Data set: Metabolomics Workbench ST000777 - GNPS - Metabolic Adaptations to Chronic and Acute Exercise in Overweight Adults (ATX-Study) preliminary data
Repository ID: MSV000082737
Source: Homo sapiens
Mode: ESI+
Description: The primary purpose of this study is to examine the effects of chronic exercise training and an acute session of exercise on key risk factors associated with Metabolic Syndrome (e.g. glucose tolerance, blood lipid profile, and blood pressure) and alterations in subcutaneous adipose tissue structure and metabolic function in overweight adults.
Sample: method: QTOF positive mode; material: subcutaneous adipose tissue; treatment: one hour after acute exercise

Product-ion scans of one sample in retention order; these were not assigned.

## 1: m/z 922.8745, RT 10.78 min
88.1127 12
337.2647 1
577.5263 4
578.5137 3
579.5377 2
580.5299 3
601.5170 1
605.5496 4
606.5448 7
622.5728 2
623.5016 2
625.5345 3
862.7779 9
922.8694 100

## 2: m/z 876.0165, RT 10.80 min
263.2385 2
265.2506 1
574.4852 2
575.4995 49
576.5027 100
577.5168 37
578.5192 64
590.5505 4
601.5162 34
602.5187 84
603.5304 8
604.5350 17
840.7424 2
858.7646 15

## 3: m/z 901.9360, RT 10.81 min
263.2385 2
339.2882 2
340.2914 1
578.5197 2
599.4993 3
600.5010 5
601.5144 53
602.5192 100
603.5311 27
604.5337 56
628.5328 2
866.7725 2
884.7697 17
898.9183 1

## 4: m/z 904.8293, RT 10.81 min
265.2523 5
267.2682 2
339.2891 2
341.3045 2
575.5012 12
577.5163 16
603.5298 85
605.5452 100
607.5593 29
631.5622 23
633.5789 3
887.8020 11
901.9389 3
904.8255 62

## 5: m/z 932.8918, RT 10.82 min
601.5172 7
602.5198 22
603.5279 41
604.5355 51
605.5391 52
606.5500 8
607.5544 8
630.5509 19
631.5598 45
632.5666 85
633.5705 100
634.5831 27
635.5858 30
915.8234 20

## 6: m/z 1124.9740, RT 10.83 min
547.4647 5
571.4709 6
573.4858 8
575.5012 9
577.5159 4
597.4851 7
599.5029 7
601.5209 5
825.6913 15
827.7071 20
851.7124 11
853.7200 25
879.7377 7
1124.9717 100

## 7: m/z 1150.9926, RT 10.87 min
571.4694 5
573.4875 7
575.5007 8
577.5180 2
597.4874 7
599.5026 7
601.5154 6
603.5364 2
851.7076 14
853.7236 38
855.7398 8
877.7254 11
879.7389 12
1150.9856 100

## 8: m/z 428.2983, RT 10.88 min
57.0734 2
88.1108 12
102.1299 39
121.0698 10
133.0805 4
166.0936 6
205.1098 6
271.1515 23
299.1465 14
383.2739 7
428.3012 100

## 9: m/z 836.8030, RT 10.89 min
535.5050 2
537.5212 71
549.4828 7
551.4995 6
563.5363 100
565.5518 14
577.5162 17
579.5225 1
591.5671 18
819.7758 14
836.8005 32

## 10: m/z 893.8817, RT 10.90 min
564.5047 7
577.5162 17
578.5209 32
580.5352 10
591.5327 54
592.5358 100
593.5482 51
594.5511 93
605.5476 43
606.5518 86
607.5659 6
608.5660 7
619.5636 21
620.5664 53

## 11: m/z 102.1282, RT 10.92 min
57.0715 1
58.0680 7
59.8988 1
60.0475 25
60.0841 32
72.0822 2
74.0983 5
102.1294 100

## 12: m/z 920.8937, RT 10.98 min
577.5129 19
591.5335 28
593.5486 17
605.5479 56
606.5507 19
607.5548 24
618.5499 21
619.5621 76
620.5715 31
621.5798 100
622.5850 12
633.5795 30
647.6016 30
675.6212 11

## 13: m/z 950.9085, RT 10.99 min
59.0650 1
88.1141 20
603.5220 1
605.5502 2
606.5538 2
608.5622 1
634.5755 1
651.5151 1
653.5516 1
825.8016 1
890.8142 1
890.8656 1
915.7935 1
950.9026 100

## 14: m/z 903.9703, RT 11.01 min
265.2529 2
576.5066 1
578.5236 1
601.5167 6
602.5195 14
603.5328 53
604.5363 100
605.5458 8
606.5475 13
630.5476 2
886.7875 7

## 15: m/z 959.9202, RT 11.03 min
601.5173 11
602.5203 18
603.5325 32
604.5359 51
630.5509 9
631.5645 20
632.5674 36
658.5820 15
659.5949 54
660.5975 100
661.6116 14
662.6138 32
686.6136 11
942.8532 18

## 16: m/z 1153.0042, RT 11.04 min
571.4699 3
573.4836 7
575.5009 9
577.5170 7
597.4819 7
599.4988 13
601.5167 8
603.5310 6
853.7214 34
855.7386 29
879.7344 25
881.7552 9
1057.7554 2
1153.0060 100

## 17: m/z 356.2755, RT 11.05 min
73.0307 40
89.0608 18
102.1267 11
121.0671 19
133.0846 25
165.0880 11
165.0937 9
227.1259 100
239.1473 11
260.9258 9
283.1726 83
311.1724 62
339.1533 9
356.2799 88

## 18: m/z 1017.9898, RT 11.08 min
88.1133 28
102.1287 100
103.1323 12
671.6246 4
672.6363 6
935.7845 3
937.8157 8
957.7519 6
1000.8668 4

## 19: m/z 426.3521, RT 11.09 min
88.1128 100
88.1200 30
102.1314 65

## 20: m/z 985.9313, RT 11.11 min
599.5004 30
600.5050 43
601.5162 14
602.5195 21
628.5358 5
660.5974 3
662.6149 3
685.6111 16
686.6133 34
687.6257 46
688.6292 100
690.6441 7
950.8586 4
968.8690 46

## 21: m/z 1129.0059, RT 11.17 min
547.4704 3
551.5010 3
573.4856 17
575.5019 15
577.5172 18
599.5005 15
601.5153 11
603.5339 7
829.7239 10
837.7341 4
855.7396 56
857.7557 4
1111.9736 3
1129.0052 100

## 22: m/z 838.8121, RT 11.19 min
509.4943 2
537.5211 12
538.4808 2
539.5117 2
550.4874 4
551.5034 15
564.4948 2
565.5520 100
578.5305 4
579.5305 4
593.5838 13
791.5613 2
821.7845 8
838.8029 68

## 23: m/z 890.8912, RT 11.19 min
561.5220 1
563.5380 2
575.5002 2
589.5533 8
591.5681 100
593.5842 16
603.5330 18
605.5447 2
617.5853 9
619.5998 9
645.6150 3
873.8240 10

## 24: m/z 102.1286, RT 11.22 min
57.0747 1
58.0686 7
59.9035 1
60.0479 20
60.0847 36
72.0826 1
74.0991 5
102.1298 100

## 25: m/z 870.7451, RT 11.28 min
263.2355 1
571.4611 5
573.4820 21
575.4990 13
575.5213 5
597.4849 10
599.4990 10
599.5298 2
780.7612 7
835.6769 2
853.7256 18
853.8391 11
853.8970 1
870.7466 100

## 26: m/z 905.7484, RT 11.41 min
577.5133 3
578.5198 6
601.5148 2
603.5350 24
604.5344 51
605.5453 49
606.5506 76
607.5604 2
608.5625 4
623.4946 3
631.5618 2
632.5679 5
888.7988 3
905.7539 100

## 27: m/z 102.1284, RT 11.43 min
53.0059 1
57.0731 1
58.0686 7
60.0475 26
60.0840 36
72.0833 1
74.0982 4
102.1291 100

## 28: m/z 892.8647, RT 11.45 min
88.1135 5
262.2518 5
549.4802 8
563.5345 6
577.5173 11
591.5692 31
592.5298 5
593.5834 100
604.5420 5
605.5466 25
619.5967 56
621.6136 30
647.6341 25
875.8360 15

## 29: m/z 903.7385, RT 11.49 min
265.2531 2
601.5143 7
602.5190 13
603.5311 57
604.5358 100
605.5461 8
606.5483 11
630.5578 2
886.7869 8
900.9189 1
903.7288 18

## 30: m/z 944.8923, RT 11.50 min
88.1135 6
573.4843 3
575.5049 3
577.5166 2
587.5416 1
601.5170 10
603.5269 2
605.5428 1
645.6140 51
647.6305 63
671.6288 9
673.6473 19
927.8657 14
944.8842 100

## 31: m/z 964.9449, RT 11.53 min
577.5151 30
578.5199 82
579.5220 72
606.5523 26
607.5533 29
634.5822 11
635.5895 10
662.6116 30
663.6212 56
664.6292 84
665.6336 96
689.6422 19
690.6439 71
691.6481 100

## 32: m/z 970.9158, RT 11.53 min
88.1132 10
577.5113 3
599.5005 16
601.5200 15
603.5322 31
647.6231 4
671.5232 3
671.6306 46
671.6767 4
673.6447 100
675.6662 4
697.6463 12
953.8783 36
967.8561 5

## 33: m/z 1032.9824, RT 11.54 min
59.0619 1
88.0727 1
88.1143 11
477.2227 1
629.5679 1
687.6016 1
689.6331 1
690.6472 1
715.6471 2
729.5110 2
967.8561 1
999.8364 1
1014.8948 1
1032.9771 100

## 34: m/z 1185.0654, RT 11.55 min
575.5087 1
577.5102 1
601.5183 31
603.5314 26
605.5491 24
629.5475 4
631.5660 4
633.5703 2
867.7866 2
883.7714 9
885.7842 31
887.8217 1
911.8083 6
1185.0719 100

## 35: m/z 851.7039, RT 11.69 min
549.4809 3
550.4905 4
551.5056 19
552.5022 24
569.4534 2
571.4586 2
577.5145 39
578.5186 56
579.5468 1
580.5262 3
605.5478 5
606.5504 5
778.7524 1
851.7001 100

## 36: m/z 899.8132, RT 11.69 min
339.2858 2
577.5119 3
578.5238 7
598.4796 3
599.5029 37
600.5034 77
601.5136 61
602.5220 100
603.5234 7
604.5309 16
864.7587 3
882.7571 52

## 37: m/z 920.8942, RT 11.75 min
88.1128 9
549.4868 12
563.5418 10
575.4952 8
577.5139 17
591.5679 8
605.5555 6
619.5695 6
621.6140 100
647.6307 90
649.6501 42
661.6057 5
675.6623 29
903.8643 20

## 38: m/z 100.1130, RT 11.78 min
53.0424 4
55.0579 92
58.0694 9
70.0673 2
83.0874 77
85.0899 1
100.1135 100

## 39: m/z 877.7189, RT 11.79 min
265.2529 2
575.5017 5
576.5054 8
577.5162 67
578.5207 100
579.5262 5
580.5336 5
602.5280 1
603.5324 35
604.5366 63
605.5445 1
606.5521 2
860.7782 4

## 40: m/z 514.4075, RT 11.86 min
88.1129 32
102.1307 4
328.1975 3
368.9414 7
413.2657 15
514.4100 100

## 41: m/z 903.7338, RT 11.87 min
265.2520 1
339.2896 1
601.5133 8
602.5222 13
603.5317 59
604.5366 100
605.5439 7
606.5493 8
886.7838 6

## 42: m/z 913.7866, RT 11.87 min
59.0619 31
601.5193 8
614.5144 23
828.7180 72
853.7186 18
853.7504 36
855.7159 42
855.7469 100

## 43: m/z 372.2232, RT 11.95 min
73.0307 11
88.1174 10
89.0648 8
104.9969 11
133.0853 29
208.9584 7
268.0247 8
269.9785 8
286.9844 9
327.1988 80
337.1794 16
355.1055 81
355.1997 69
372.2215 100

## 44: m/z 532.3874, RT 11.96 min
57.0723 3
88.1121 3
133.0871 6
143.0150 21
177.1123 3
233.1996 3
277.2261 3
329.2125 30
403.2285 11
450.3525 6
515.3408 5
515.3637 29
515.4146 83
532.3823 100

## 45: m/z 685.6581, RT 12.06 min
123.1191 1
439.3676 1
439.3854 1
440.3807 4
467.4075 4
468.4067 6
570.3932 1
649.1153 2
685.6562 100

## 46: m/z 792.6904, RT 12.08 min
130.1590 5
491.3778 5
493.4240 54
495.4404 88
519.4413 97
521.4597 57
547.4742 49
549.4863 14
575.5015 100
577.5162 12
577.5405 6
603.5331 11
607.5612 18
775.6827 7

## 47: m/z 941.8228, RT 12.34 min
59.0633 4
577.5189 1
856.7414 25
881.7529 16
883.7587 14
941.8230 100

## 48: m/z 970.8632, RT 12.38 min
88.1136 12
575.5037 2
601.5112 2
621.2947 3
827.7165 3
845.5427 5
875.5960 2
885.7766 9
904.7457 2
905.6544 2
910.7946 3
912.8159 2
935.6873 5
970.8737 100

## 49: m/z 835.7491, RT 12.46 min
535.4676 4
536.4758 8
537.4843 4
538.4901 7
547.4674 3
550.4864 3
561.4884 6
562.4880 9
564.5073 6
575.5010 5
576.5081 8
715.4532 12
776.5912 4
835.7508 100

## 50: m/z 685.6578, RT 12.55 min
123.1188 1
296.1068 1
411.3358 1
412.3418 2
440.3800 3
467.4349 1
468.4119 2
468.4284 3
496.4249 1
649.0898 2
649.1177 2
668.4394 1
668.4777 1
685.6578 100

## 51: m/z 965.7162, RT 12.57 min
643.5195 5
879.7377 8
880.7382 69
883.7217 1
883.7552 9
883.7744 8
905.5161 4
905.7301 4
905.7637 2
907.7696 16
921.7402 1
921.7723 1
965.7249 100

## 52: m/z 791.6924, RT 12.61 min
184.0729 3
492.4103 3
493.4249 10
494.4327 12
518.4284 9
520.4456 9
574.4856 8
576.5058 8
602.5187 7
605.5496 8
606.5508 83
731.4780 3
774.6757 3
791.6943 100

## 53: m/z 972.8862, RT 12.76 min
88.1131 11
467.3738 1
601.5176 1
603.5344 1
673.6210 1
847.5455 2
903.7350 4
904.7381 1
906.7662 1
907.6299 2
937.6858 2
972.8895 100

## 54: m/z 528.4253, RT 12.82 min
88.1156 4
102.1292 39
468.2076 20
528.4233 100

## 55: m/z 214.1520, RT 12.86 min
85.0452 3
113.0360 25
113.9510 8
127.0866 19
155.0814 23
172.9881 16
197.1293 42
214.1558 100

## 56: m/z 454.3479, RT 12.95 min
88.1132 22
102.1285 6
237.0086 6
263.0159 4
394.0152 4
413.2664 100

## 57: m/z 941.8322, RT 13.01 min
59.0629 4
577.5283 1
856.7445 26
881.7577 14
883.7609 14
941.8247 100

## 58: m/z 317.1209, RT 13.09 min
88.1134 3
98.9734 1
98.9806 3
102.1318 1
128.9518 2
154.9358 1
196.9521 5
210.9950 2
256.8780 8
256.9629 29
257.0081 1
298.8940 3
300.2669 1
317.1185 100

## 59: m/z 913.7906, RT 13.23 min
59.0634 2
828.7149 11
853.7094 2
855.7358 9
913.7948 100

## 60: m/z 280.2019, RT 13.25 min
98.9766 100
99.9797 33
149.0221 43
150.0262 31
158.9962 36
159.0336 55
159.9084 14
160.0014 26
160.0358 47
202.0497 29
220.0566 28
220.0953 28
238.1537 30
280.2008 44
